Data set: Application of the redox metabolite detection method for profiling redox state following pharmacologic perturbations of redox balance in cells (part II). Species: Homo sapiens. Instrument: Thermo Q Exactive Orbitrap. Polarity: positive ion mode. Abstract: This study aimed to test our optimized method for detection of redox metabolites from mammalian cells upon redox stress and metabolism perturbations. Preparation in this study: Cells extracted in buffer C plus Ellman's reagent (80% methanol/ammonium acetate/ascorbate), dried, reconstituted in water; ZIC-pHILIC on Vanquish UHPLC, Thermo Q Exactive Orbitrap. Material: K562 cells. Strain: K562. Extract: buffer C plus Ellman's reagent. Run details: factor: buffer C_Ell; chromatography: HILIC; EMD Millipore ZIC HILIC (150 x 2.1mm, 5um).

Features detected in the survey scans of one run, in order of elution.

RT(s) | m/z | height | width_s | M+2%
863 | 431.140 | 7.2e4 | 11 | -
863 | 223.063 | 6.4e4 | 151 | -
863 | 238.180 | 6.1e4 | 140 | -
863 | 313.075 | 5.7e4 | 20 | -
863 | 447.346 | 5.1e4 | 31 | -
863 | 125.036 | 4.4e4 | 22 | -
866 | 333.024 | 1.1e5 | 11 | -
866 | 513.153 | 8.5e4 | 13 | -
866 | 537.165 | 8.2e4 | 63 | -
866 | 709.646 | 7.2e4 | 20 | -
866 | 317.047 | 6.3e4 | 17 | -
868 | 317.059 | 2.9e5 | 24 | -
868 | 339.041 | 1.4e5 | 20 | -
868 | 119.085 | 1.3e5 | 61 | -
868 | 241.064 | 1.1e5 | 17 | -
868 | 610.183 | 8.3e4 | 276 | -
868 | 276.074 | 8.2e4 | 13 | -
868 | 259.075 | 7.7e4 | 22 | -
868 | 355.006 | 7.2e4 | 17 | -
868 | 538.163 | 6.7e4 | 68 | -
868 | 100.112 | 6.6e4 | 179 | -
870 | 234.185 | 1.1e5 | 276 | -
870 | 710.363 | 1.1e5 | 37 | -
870 | 322.992 | 7.4e4 | 79 | -
870 | 448.363 | 6.9e4 | 11 | -
870 | 235.056 | 6.5e4 | 9 | -
870 | 265.179 | 6.1e4 | 50 | -
870 | 484.975 | 5.8e4 | 24 | -
870 | 325.046 | 5.5e4 | 13 | -
870 | 251.185 | 5.1e4 | 11 | -
870 | 253.179 | 5.0e4 | 28 | -
870 | 361.023 | 4.5e4 | 15 | -
872 | 244.190 | 7.9e4 | 261 | -
872 | 147.076 | 6.6e4 | 92 | -
872 | 399.346 | 4.8e4 | 63 | -
874 | 132.065 | 6.4e4 | 261 | -
874 | 261.242 | 4.7e4 | 74 | -
876 | 508.002 | 1.2e5 | 92 | -
876 | 84.044 | 6.1e4 | 206 | -
876 | 150.027 | 4.8e4 | 131 | -
876 | 123.117 | 4.4e4 | 44 | -
879 | 152.047 | 7.1e5 | 532 | -
879 | 212.084 | 6.2e4 | 88 | -
879 | 483.991 | 5.2e4 | 57 | -
879 | 399.144 | 5.1e4 | 94 | -
879 | 374.062 | 5.1e4 | 11 | -
879 | 155.118 | 4.4e4 | 18 | -
879 | 153.091 | 4.4e4 | 204 | -
881 | 383.399 | 1.2e5 | 120 | -
881 | 328.011 | 8.9e4 | 269 | -
881 | 138.102 | 6.0e4 | 173 | -
883 | 146.171 | 5.7e4 | 33 | -
885 | 339.344 | 1.0e5 | 107 | -
885 | 136.931 | 4.8e4 | 134 | -
887 | 158.913 | 4.9e4 | 186 | -
887 | 827.920 | 4.8e4 | 11 | -
890 | 169.133 | 6.7e4 | 271 | -
890 | 521.064 | 4.5e4 | 18 | -
892 | 313.175 | 1.0e5 | 265 | -
892 | 621.694 | 7.7e4 | 11 | -
892 | 709.647 | 7.5e4 | 13 | -
892 | 172.152 | 6.9e4 | 269 | -
892 | 146.159 | 5.9e4 | 24 | -
892 | 193.143 | 5.0e4 | 237 | -
892 | 362.984 | 4.5e4 | 74 | -
892 | 290.268 | 4.4e4 | 90 | -
896 | 212.105 | 5.4e4 | 13 | -
896 | 448.363 | 4.8e4 | 15 | -
898 | 218.984 | 9.8e4 | 195 | -
898 | 146.160 | 6.1e4 | 15 | -
901 | 129.138 | 9.9e5 | 22 | -
901 | 195.123 | 1.6e5 | 282 | -
901 | 262.906 | 1.1e5 | 123 | -
901 | 132.102 | 5.2e4 | 247 | -
901 | 120.065 | 4.7e4 | 92 | -
901 | 611.182 | 4.4e4 | 31 | -
903 | 621.568 | 1.1e5 | 22 | -
903 | 163.075 | 7.1e4 | 260 | -
903 | 251.185 | 6.0e4 | 250 | -
903 | 383.217 | 5.6e4 | 37 | -
903 | 284.888 | 5.6e4 | 127 | -
905 | 198.905 | 9.3e4 | 234 | -
905 | 828.254 | 5.9e4 | 18 | -
905 | 167.107 | 5.1e4 | 245 | -
907 | 142.948 | 4.1e5 | 243 | -
907 | 203.006 | 8.0e4 | 186 | -
909 | 217.950 | 1.1e5 | 186 | -
909 | 176.923 | 6.0e4 | 191 | -
911 | 177.957 | 7.4e4 | 177 | -
911 | 201.972 | 4.8e4 | 90 | -
914 | 710.363 | 7.6e4 | 18 | -
914 | 168.147 | 4.9e4 | 243 | -
916 | 266.966 | 5.8e4 | 101 | -
916 | 448.363 | 5.3e4 | 64 | -
916 | 146.171 | 4.7e4 | 9 | -
918 | 220.887 | 4.8e4 | 92 | -
918 | 376.891 | 4.7e4 | 39 | -
920 | 205.086 | 7.8e4 | 267 | -
920 | 139.050 | 6.8e4 | 263 | -
922 | 146.159 | 6.3e4 | 9 | -
922 | 372.065 | 4.6e4 | 33 | -
922 | 282.221 | 4.4e4 | 223 | -
925 | 146.171 | 5.2e4 | 9 | -
927 | 146.159 | 5.9e4 | 26 | -
929 | 129.138 | 1.1e6 | 77 | -
929 | 340.267 | 1.9e5 | 263 | -
929 | 828.088 | 7.8e4 | 24 | -
929 | 146.171 | 5.4e4 | 13 | -
929 | 431.383 | 5.0e4 | 70 | -
931 | 154.044 | 2.4e5 | 286 | -
931 | 191.164 | 1.1e5 | 273 | -
931 | 150.112 | 7.4e4 | 267 | -
931 | 260.880 | 6.4e4 | 237 | -
931 | 154.086 | 6.3e4 | 258 | -
931 | 220.925 | 6.3e4 | 169 | -
933 | 239.932 | 6.8e4 | 184 | -
933 | 172.133 | 6.6e4 | 261 | -
933 | 456.937 | 6.2e4 | 20 | -
933 | 374.902 | 4.5e4 | 18 | -
936 | 430.000 | 2.5e5 | 22 | -
936 | 285.199 | 5.2e4 | 162 | -
936 | 212.086 | 4.5e4 | 24 | -
936 | 90.091 | 4.5e4 | 263 | -
936 | 257.153 | 4.4e4 | 26 | -
942 | 96.957 | 6.2e4 | 247 | -
944 | 241.154 | 1.2e5 | 524 | -
944 | 428.275 | 7.1e4 | 131 | -
944 | 146.159 | 6.1e4 | 20 | -
944 | 367.004 | 5.7e4 | 44 | -
944 | 146.160 | 5.0e4 | 11 | -
944 | 236.897 | 4.6e4 | 195 | -
947 | 400.243 | 6.7e4 | 190 | -
947 | 828.254 | 5.9e4 | 44 | -
947 | 684.200 | 4.5e4 | 59 | -
949 | 709.790 | 1.2e5 | 33 | -
949 | 367.182 | 7.3e4 | 72 | -
949 | 166.107 | 5.7e4 | 256 | -
949 | 399.346 | 4.6e4 | 18 | -
951 | 538.162 | 4.4e4 | 162 | -
953 | 123.117 | 4.7e4 | 9 | -
955 | 827.921 | 4.4e4 | 15 | -
957 | 621.442 | 1.1e5 | 46 | -
957 | 357.282 | 4.9e4 | 169 | -
957 | 146.171 | 4.8e4 | 28 | -
957 | 172.097 | 4.7e4 | 254 | -
964 | 621.567 | 9.2e4 | 24 | -
966 | 146.159 | 5.6e4 | 20 | -
966 | 193.133 | 5.0e4 | 68 | -
966 | 222.920 | 4.4e4 | 140 | -
968 | 238.898 | 6.4e4 | 237 | -
968 | 130.933 | 5.0e4 | 191 | -
971 | 153.051 | 4.6e4 | 155 | -
971 | 224.164 | 4.4e4 | 37 | -
975 | 220.133 | 6.1e4 | 261 | -
979 | 710.362 | 5.9e4 | 24 | -
982 | 709.647 | 5.7e4 | 9 | -
982 | 178.122 | 4.9e4 | 142 | -
982 | 146.171 | 4.8e4 | 9 | -
984 | 139.018 | 7.2e4 | 162 | -
986 | 621.568 | 8.4e4 | 13 | -
990 | 270.148 | 6.6e4 | 28 | -
990 | 146.158 | 5.5e4 | 9 | -
990 | 143.107 | 5.3e4 | 265 | -
990 | 352.259 | 4.9e4 | 35 | -
990 | 828.087 | 4.6e4 | 20 | -
993 | 146.159 | 5.1e4 | 37 | -
995 | 123.040 | 1.5e5 | 269 | -
995 | 159.168 | 7.7e4 | 116 | -
995 | 212.105 | 5.0e4 | 13 | -
1001 | 828.088 | 7.1e4 | 9 | -
1003 | 179.990 | 5.6e4 | 219 | -
1006 | 212.105 | 6.2e4 | 13 | -
1006 | 233.967 | 5.2e4 | 169 | -
1010 | 297.959 | 5.9e4 | 206 | -
1012 | 119.085 | 1.2e5 | 24 | -
1014 | 212.105 | 4.6e4 | 13 | -
1017 | 274.944 | 5.8e4 | 182 | -
1023 | 129.138 | 1.0e6 | 48 | -
1023 | 158.165 | 9.5e5 | 114 | -
1023 | 710.220 | 1.0e5 | 70 | -
1023 | 177.039 | 8.0e4 | 267 | -
1023 | 828.254 | 7.8e4 | 9 | -
1023 | 212.084 | 6.0e4 | 83 | -
1023 | 146.171 | 5.8e4 | 24 | -
1023 | 621.191 | 5.8e4 | 42 | -
1023 | 124.039 | 5.6e4 | 134 | -
1023 | 164.067 | 5.1e4 | 182 | -
1023 | 100.039 | 4.9e4 | 92 | -
1023 | 113.107 | 4.6e4 | 101 | -
1023 | 372.065 | 4.3e4 | 120 | -
1025 | 146.159 | 5.8e4 | 24 | -
1025 | 174.128 | 5.7e4 | 260 | -
1028 | 621.567 | 5.7e4 | 13 | -
1028 | 257.967 | 4.6e4 | 81 | -
1030 | 621.442 | 1.2e5 | 15 | -
1030 | 374.903 | 5.9e4 | 149 | -
1036 | 124.087 | 5.5e5 | 35 | -
1036 | 119.085 | 1.2e5 | 53 | -
1036 | 219.982 | 6.7e4 | 195 | -
1038 | 273.959 | 6.2e4 | 164 | -
